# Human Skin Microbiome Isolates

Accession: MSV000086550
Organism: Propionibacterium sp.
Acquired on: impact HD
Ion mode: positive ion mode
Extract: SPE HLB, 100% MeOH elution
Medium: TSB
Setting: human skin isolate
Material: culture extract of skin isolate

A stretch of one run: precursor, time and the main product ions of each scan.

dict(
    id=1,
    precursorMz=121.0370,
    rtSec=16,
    msms=[
    (77.0050, 1000),
    (103.0243, 920),
    (91.0228, 860),
    (95.0178, 387),
    (94.0106, 337),
    (105.0147, 293),
    (102.0162, 268),
    (65.0029, 214),
    (121.0373, 113),
    (81.0010, 108),
    (78.0107, 86),
    (92.0248, 81),
    (104.0273, 69),
    (66.0127, 67),
    (96.0188, 60),
    (119.0205, 39)
]
)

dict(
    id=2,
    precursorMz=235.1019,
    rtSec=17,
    msms=[
    (110.0422, 1000),
    (235.1020, 417),
    (162.0794, 151),
    (82.0193, 79),
    (217.0903, 73),
    (93.0132, 63),
    (207.1050, 63),
    (83.0272, 58),
    (154.0499, 53),
    (166.0379, 47),
    (70.0300, 46),
    (121.0117, 37),
    (149.0459, 35),
    (111.0451, 34),
    (81.0116, 31),
    (137.0456, 24),
    (138.0409, 21)
]
)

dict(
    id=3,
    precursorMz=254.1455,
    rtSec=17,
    msms=[
    (195.0927, 1000),
    (167.0952, 407),
    (125.0437, 236),
    (98.0294, 133),
    (194.1085, 103),
    (254.1455, 76),
    (196.0959, 66),
    (70.0301, 45),
    (122.0686, 37),
    (166.1110, 31),
    (168.0983, 28),
    (154.0496, 24)
]
)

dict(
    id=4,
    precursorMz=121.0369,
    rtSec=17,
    msms=[
    (91.0223, 1000),
    (77.0044, 761),
    (103.0243, 709),
    (105.0137, 341),
    (95.0179, 319),
    (94.0103, 316),
    (102.0169, 228),
    (65.0033, 226),
    (80.0163, 165),
    (78.0012, 160),
    (121.0363, 134),
    (96.0176, 108),
    (104.0277, 101),
    (81.0009, 84),
    (93.0393, 84),
    (92.0269, 51),
    (74.9882, 38),
    (75.9963, 33)
]
)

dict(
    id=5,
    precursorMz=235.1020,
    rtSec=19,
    msms=[
    (110.0421, 1000),
    (235.1017, 433),
    (162.0794, 151),
    (82.0193, 90),
    (217.0902, 88),
    (93.0130, 72),
    (207.1048, 68),
    (83.0272, 59),
    (154.0494, 54),
    (166.0378, 54),
    (70.0298, 50),
    (121.0118, 37),
    (111.0454, 37),
    (81.0116, 33),
    (149.0460, 31),
    (137.0450, 27),
    (138.0404, 25),
    (84.0480, 24)
]
)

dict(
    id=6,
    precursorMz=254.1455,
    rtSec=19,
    msms=[
    (195.0926, 1000),
    (167.0950, 462),
    (125.0437, 263),
    (98.0292, 143),
    (194.1085, 108),
    (196.0957, 78),
    (254.1448, 72),
    (84.0479, 60),
    (110.0420, 58),
    (70.0299, 50),
    (122.0691, 40),
    (166.1111, 38),
    (168.0981, 30),
    (154.0494, 28),
    (129.0750, 26),
    (97.0449, 24)
]
)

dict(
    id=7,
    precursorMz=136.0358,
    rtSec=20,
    msms=[
    (119.0072, 1000),
    (103.0242, 911),
    (91.0224, 657),
    (121.0369, 424),
    (77.0046, 413),
    (136.0357, 325),
    (91.9925, 245),
    (95.0177, 184),
    (93.0386, 137),
    (105.0150, 132),
    (94.0092, 123),
    (104.0277, 99),
    (102.0167, 63),
    (78.0097, 54),
    (92.0262, 53),
    (109.0221, 52),
    (120.0092, 49),
    (122.0405, 49)
]
)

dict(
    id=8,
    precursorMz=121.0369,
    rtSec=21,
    msms=[
    (77.0045, 1000),
    (103.0239, 784),
    (91.0223, 770),
    (94.0098, 363),
    (105.0148, 355),
    (95.0175, 334),
    (102.0160, 131),
    (78.0089, 106),
    (65.0024, 101),
    (121.0368, 93),
    (92.0264, 78),
    (81.0003, 68),
    (104.0264, 57),
    (119.0216, 57),
    (93.0388, 51),
    (96.0189, 35),
    (80.0163, 33),
    (66.0096, 27)
]
)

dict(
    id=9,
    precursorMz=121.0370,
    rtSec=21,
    msms=[
    (77.0045, 1000),
    (91.0228, 838),
    (103.0240, 681),
    (95.0175, 376),
    (105.0143, 332),
    (94.0095, 280),
    (102.0162, 179),
    (65.0030, 142),
    (121.0365, 127),
    (78.0097, 125),
    (119.0229, 66),
    (93.0396, 63),
    (104.0288, 59),
    (92.0252, 46),
    (81.0005, 45),
    (96.0202, 23),
    (80.0149, 20)
]
)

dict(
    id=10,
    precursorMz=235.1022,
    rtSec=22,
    msms=[
    (110.0421, 1000),
    (235.1020, 378),
    (162.0792, 147),
    (82.0194, 85),
    (93.0130, 75),
    (217.0902, 67),
    (207.1049, 66),
    (83.0273, 59),
    (70.0301, 55),
    (154.0494, 47),
    (146.0353, 46),
    (121.0118, 42),
    (149.0465, 38),
    (166.0383, 38),
    (111.0450, 35),
    (81.0115, 32),
    (84.0482, 32),
    (137.0451, 27)
]
)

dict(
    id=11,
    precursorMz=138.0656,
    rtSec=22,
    msms=[
    (103.0240, 1000),
    (91.0225, 647),
    (121.0369, 432),
    (77.0045, 411),
    (95.0179, 193),
    (93.0383, 175),
    (105.0149, 151),
    (119.0075, 83),
    (102.0158, 73),
    (104.0273, 60),
    (94.0101, 59),
    (81.0000, 49),
    (92.0261, 39),
    (78.0107, 32),
    (65.0028, 29),
    (136.0369, 26),
    (122.0412, 25)
]
)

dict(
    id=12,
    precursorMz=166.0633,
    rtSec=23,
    msms=[
    (120.0529, 1000),
    (103.0242, 983),
    (91.0225, 109),
    (93.0383, 75),
    (121.0564, 59),
    (104.0278, 55),
    (79.0207, 53),
    (77.0048, 50),
    (119.0448, 27),
    (95.0180, 23),
    (102.0161, 22),
    (118.0375, 22)
]
)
